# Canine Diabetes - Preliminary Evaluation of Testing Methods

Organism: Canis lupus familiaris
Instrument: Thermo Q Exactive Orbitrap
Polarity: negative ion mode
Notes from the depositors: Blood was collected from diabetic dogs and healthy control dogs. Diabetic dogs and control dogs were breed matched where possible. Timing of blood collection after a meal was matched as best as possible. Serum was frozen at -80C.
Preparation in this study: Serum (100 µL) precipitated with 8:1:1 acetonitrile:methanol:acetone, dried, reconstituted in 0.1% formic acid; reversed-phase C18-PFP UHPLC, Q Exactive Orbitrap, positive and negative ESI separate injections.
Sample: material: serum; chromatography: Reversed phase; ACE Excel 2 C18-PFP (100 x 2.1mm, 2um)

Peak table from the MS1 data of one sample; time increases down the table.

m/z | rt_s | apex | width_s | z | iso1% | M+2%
311.1865 | 706 | 1.7e5 | 4 | - | - | -
255.0662 | 707 | 2.5e5 | 4 | - | - | -
193.0869 | 707 | 5.7e4 | 4 | - | - | -
180.9730 | 708 | 3.1e5 | 99 | - | - | -
325.2019 | 709 | 1.0e5 | 3 | - | - | -
253.1808 | 709 | 3.6e4 | 3 | - | - | -
376.2257 | 709 | 1.2e5 | 4 | - | - | -
316.9477 | 709 | 5.5e4 | 90 | - | - | -
437.2908 | 709 | 3.8e4 | 4 | - | - | -
187.1339 | 710 | 9.2e4 | 10 | 1 | 11 | -
287.2228 | 710 | 5.8e4 | 4 | - | - | -
238.9316 | 710 | 4.6e4 | 80 | - | - | -
378.9183 | 710 | 3.3e4 | 55 | - | - | -
351.1843 | 710 | 3.1e4 | 8 | 1 | 12 | -
311.2228 | 711 | 2.1e5 | 4 | 1 | 18 | -
207.1389 | 711 | 1.3e5 | 4 | 1 | 17 | -
241.1446 | 711 | 4.8e4 | 12 | 1 | 14 | -
201.9912 | 712 | 1.5e5 | 4 | - | - | -
347.1612 | 712 | 5.6e4 | 4 | - | - | -
203.9882 | 712 | 4.6e4 | 4 | - | - | -
94.9804 | 712 | 3.3e4 | 185 | - | - | -
331.2490 | 713 | 9.5e4 | 3 | - | - | -
239.1652 | 714 | 1.5e5 | 3 | - | - | -
307.1546 | 714 | 1.0e5 | 3 | - | - | -
90.9332 | 715 | 5.2e4 | 29 | - | - | -
117.0193 | 716 | 5.4e4 | 5 | - | - | -
391.2853 | 716 | 4.9e4 | 4 | 1 | 28 | -
362.9696 | 716 | 4.4e4 | 6 | - | - | -
257.1758 | 717 | 2.7e5 | 6 | 1 | 15 | -
314.1609 | 718 | 2.1e5 | 4 | - | - | -
240.0878 | 718 | 1.1e5 | 4 | - | - | -
180.8996 | 718 | 8.4e4 | 100 | - | - | -
197.0819 | 718 | 5.5e4 | 4 | - | - | -
199.1339 | 718 | 4.2e4 | 8 | - | - | -
461.2186 | 718 | 3.3e4 | 4 | - | - | -
309.1707 | 720 | 4.2e5 | 4 | 1 | 19 | -
201.1495 | 720 | 5.1e4 | 4 | - | - | -
183.1025 | 720 | 4.9e4 | 4 | - | - | -
377.1580 | 720 | 4.3e4 | 3 | - | - | -
213.1496 | 722 | 4.7e4 | 6 | - | - | -
214.0873 | 723 | 5.7e4 | 4 | - | - | -
166.0510 | 723 | 4.1e4 | 5 | - | - | -
251.1289 | 723 | 3.4e4 | 6 | - | - | -
279.1600 | 724 | 6.5e4 | 3 | 1 | 21 | -
500.2784 | 725 | 8.9e4 | 5 | 1 | 31 | -
313.2386 | 725 | 3.5e4 | 4 | - | - | -
236.1416 | 725 | 8.4e4 | 4 | - | - | -
177.0919 | 725 | 8.2e4 | 4 | - | - | -
361.1631 | 726 | 3.9e5 | 4 | 1 | 20 | -
236.1055 | 726 | 1.5e5 | 4 | - | - | -
329.1524 | 726 | 1.1e5 | 4 | - | - | -
221.1543 | 726 | 1.1e5 | 4 | - | - | -
114.9899 | 726 | 6.2e4 | 179 | - | - | -
273.2070 | 726 | 6.1e4 | 3 | - | - | -
429.1507 | 726 | 5.4e4 | 4 | - | - | -
295.1556 | 726 | 3.6e4 | 4 | - | - | -
588.3306 | 727 | 1.5e5 | 13 | 1 | 34 | 11
395.2438 | 727 | 8.0e4 | 4 | - | - | -
165.0556 | 728 | 3.2e4 | 4 | - | - | -
113.9889 | 729 | 1.6e5 | 484 | - | - | -
136.8947 | 729 | 8.4e4 | 75 | - | - | -
129.9758 | 730 | 2.5e5 | 99 | - | - | -
239.1651 | 730 | 1.4e5 | 4 | - | - | -
377.1581 | 730 | 9.0e4 | 4 | - | - | -
169.1233 | 730 | 5.7e4 | 4 | - | - | -
355.1760 | 730 | 3.7e4 | 4 | - | - | -
207.1389 | 731 | 2.4e5 | 5 | 1 | 16 | -
243.1964 | 732 | 7.5e4 | 4 | - | - | -
266.8886 | 732 | 3.2e4 | 9 | - | - | -
104.9537 | 733 | 1.8e5 | 98 | - | - | -
307.1550 | 733 | 4.1e4 | 4 | - | - | -
248.9603 | 734 | 1.7e5 | 98 | - | - | -
82.9536 | 734 | 5.9e4 | 91 | - | - | -
313.2384 | 735 | 1.6e5 | 3 | - | - | -
281.1757 | 735 | 3.7e4 | 4 | - | - | -
437.2909 | 736 | 8.0e4 | 3 | - | - | -
287.2227 | 736 | 5.4e4 | 3 | - | - | -
564.3306 | 737 | 1.5e5 | 9 | 1 | 32 | -
197.0211 | 737 | 3.2e4 | 8 | - | - | -
355.1761 | 738 | 3.6e4 | 3 | - | - | -
343.2123 | 739 | 6.6e4 | 4 | - | - | -
435.2962 | 740 | 2.9e5 | 4 | 1 | 24 | -
209.0818 | 740 | 2.8e5 | 4 | 1 | 12 | -
425.2675 | 740 | 1.1e5 | 4 | - | - | -
427.2641 | 740 | 3.5e4 | 5 | - | - | -
500.2783 | 740 | 2.1e5 | 4 | 1 | 34 | -
307.1550 | 740 | 3.7e4 | 4 | - | - | -
391.2852 | 743 | 1.9e5 | 3 | - | - | -
437.2908 | 743 | 1.5e5 | 3 | - | - | -
512.2990 | 743 | 5.2e4 | 3 | - | - | -
476.2779 | 743 | 3.5e4 | 5 | - | - | -
239.1289 | 744 | 3.3e4 | 4 | - | - | -
378.2413 | 745 | 3.1e5 | 3 | 1 | 19 | -
309.1707 | 745 | 2.1e5 | 6 | - | - | -
277.1806 | 745 | 7.9e4 | 3 | - | - | -
287.2227 | 745 | 6.4e4 | 3 | - | - | -
313.2384 | 746 | 2.2e5 | 3 | - | - | -
305.1758 | 746 | 5.2e4 | 4 | - | - | -
368.9763 | 747 | 5.2e4 | 9 | - | - | -
589.3333 | 747 | 4.4e4 | 13 | - | - | -
271.1913 | 748 | 1.3e5 | 3 | 1 | 16 | -
309.1706 | 750 | 3.8e5 | 3 | 1 | 20 | -
182.8999 | 750 | 5.3e4 | 85 | - | - | -
377.1578 | 750 | 3.3e4 | 5 | - | - | -
283.1913 | 751 | 1.3e5 | 4 | 1 | 15 | -
488.2378 | 751 | 1.1e5 | 5 | 1 | 23 | -
562.3146 | 751 | 8.3e4 | 4 | - | - | -
315.2539 | 751 | 5.4e4 | 3 | - | - | -
785.4738 | 752 | 1.7e5 | 3 | 1 | 43 | -
437.2403 | 752 | 1.1e5 | 4 | 1 | 26 | -
239.1651 | 753 | 7.6e4 | 4 | - | - | -
586.3148 | 753 | 7.4e4 | 4 | - | - | -
512.2991 | 754 | 4.4e5 | 3 | 1 | 26 | -
580.2867 | 754 | 4.2e4 | 3 | - | - | -
526.2933 | 754 | 4.1e4 | 5 | - | - | -
191.1076 | 754 | 4.1e5 | 5 | 1 | 13 | -
474.2623 | 754 | 7.4e4 | 4 | 1 | 28 | -
101.0241 | 755 | 4.1e4 | 172 | - | - | -
92.0250 | 756 | 1.6e5 | 97 | - | - | -
435.2499 | 756 | 1.3e5 | 3 | - | - | -
307.1161 | 756 | 9.6e4 | 4 | - | - | -
500.2781 | 756 | 9.2e4 | 5 | 1 | 26 | -
195.1389 | 756 | 5.8e4 | 4 | - | - | -
255.1965 | 757 | 3.6e4 | 5 | - | - | -
538.3149 | 758 | 2.1e5 | 6 | 1 | 26 | -
290.0383 | 758 | 4.8e4 | 4 | - | - | -
271.0642 | 758 | 3.2e4 | 3 | - | - | -
300.0669 | 759 | 7.9e4 | 4 | - | - | -
630.3015 | 759 | 5.6e4 | 3 | 1 | 25 | -
286.0514 | 759 | 5.3e4 | 3 | - | - | -
328.9035 | 759 | 4.7e4 | 80 | - | - | -
257.0487 | 759 | 3.7e4 | 3 | - | - | -
215.1650 | 760 | 3.9e4 | 3 | - | - | -
276.0224 | 760 | 3.3e4 | 4 | - | - | -
586.3146 | 761 | 2.1e5 | 3 | 1 | 31 | -
140.9861 | 761 | 1.6e5 | 333 | - | - | -
368.9763 | 762 | 2.4e5 | 8 | 1 | 7 | -
346.9743 | 762 | 4.2e4 | 8 | - | - | -
556.3255 | 762 | 1.1e5 | 3 | - | - | -
450.2623 | 762 | 6.5e4 | 3 | - | - | -
239.1288 | 763 | 1.3e5 | 4 | - | - | -
588.3304 | 765 | 1.7e5 | 6 | 1 | 30 | -
500.2782 | 765 | 1.2e5 | 3 | 1 | 24 | -
393.1009 | 766 | 1.9e5 | 3 | 1 | 27 | -
329.1523 | 766 | 1.0e5 | 3 | - | - | -
429.1510 | 766 | 7.0e4 | 3 | - | - | -
412.0749 | 766 | 5.6e4 | 3 | - | - | -
441.1062 | 766 | 4.3e4 | 3 | - | - | -
595.2887 | 766 | 4.2e4 | 6 | 1 | 23 | -
619.2887 | 767 | 1.1e5 | 7 | 1 | 30 | -
383.2418 | 767 | 5.5e4 | 4 | - | - | -
396.0004 | 767 | 4.4e4 | 4 | - | - | -
313.0783 | 767 | 3.8e5 | 4 | 1 | 27 | 13
319.1911 | 767 | 1.9e5 | 3 | - | - | -
606.3020 | 767 | 1.2e5 | 7 | 1 | 30 | -
365.1964 | 767 | 7.9e4 | 3 | - | - | -
528.2828 | 767 | 6.1e4 | 5 | - | - | -
610.2450 | 767 | 3.5e4 | 5 | - | - | -
305.1757 | 768 | 4.0e4 | 3 | - | - | -
91.0296 | 768 | 3.6e4 | 92 | - | - | -
347.1837 | 769 | 1.3e5 | 3 | - | - | -
262.9113 | 769 | 5.3e4 | 81 | - | - | -
184.8962 | 769 | 3.9e4 | 86 | - | - | -
285.2070 | 770 | 8.4e4 | 4 | - | - | -
90.9332 | 771 | 8.8e4 | 56 | - | - | -
307.1908 | 771 | 3.4e4 | 4 | - | - | -
155.8657 | 772 | 5.8e4 | 40 | - | - | -
246.8862 | 773 | 4.0e4 | 41 | - | - | -
895.5522 | 773 | 3.3e4 | 42 | 1 | 51 | -
260.9161 | 773 | 1.2e5 | 86 | - | - | -
544.2672 | 773 | 9.8e4 | 5 | 1 | 30 | -
249.1494 | 773 | 7.8e4 | 3 | - | - | -
214.0510 | 773 | 3.8e4 | 3 | - | - | -
299.9189 | 773 | 3.4e4 | 47 | - | - | -
165.8944 | 774 | 1.6e5 | 42 | - | - | -
90.9331 | 774 | 7.6e4 | 8 | - | - | -
568.2656 | 774 | 7.1e4 | 3 | - | - | -
279.1964 | 774 | 4.3e4 | 3 | - | - | -
229.1810 | 774 | 3.9e4 | 3 | - | - | -
524.2780 | 775 | 9.6e4 | 3 | - | - | -
249.1130 | 776 | 1.4e5 | 3 | - | - | -
263.1651 | 776 | 1.2e5 | 4 | - | - | -
331.1904 | 776 | 3.6e4 | 7 | - | - | -
383.2413 | 777 | 2.7e5 | 3 | 1 | 19 | -
285.2069 | 777 | 2.5e5 | 3 | - | - | -
351.2306 | 777 | 1.2e5 | 3 | - | - | -
632.3180 | 778 | 3.7e5 | 4 | 1 | 33 | 8
636.2610 | 778 | 1.7e5 | 4 | 1 | 42 | -
504.3076 | 778 | 5.7e4 | 4 | - | - | -
700.3053 | 778 | 5.1e4 | 3 | - | - | -
622.2894 | 778 | 4.3e4 | 4 | - | - | -
297.2071 | 778 | 4.3e4 | 4 | - | - | -
120.9076 | 778 | 4.0e4 | 36 | - | - | -
554.3018 | 779 | 2.8e5 | 4 | 1 | 30 | 35
712.2606 | 779 | 4.0e4 | 3 | - | - | -
656.3182 | 779 | 3.2e5 | 3 | 1 | 40 | -
295.1548 | 779 | 2.8e5 | 3 | - | - | -
578.3018 | 779 | 2.0e5 | 3 | 1 | 33 | 40
309.2070 | 779 | 2.0e5 | 3 | - | - | -
660.2610 | 779 | 1.3e5 | 3 | 1 | 45 | -
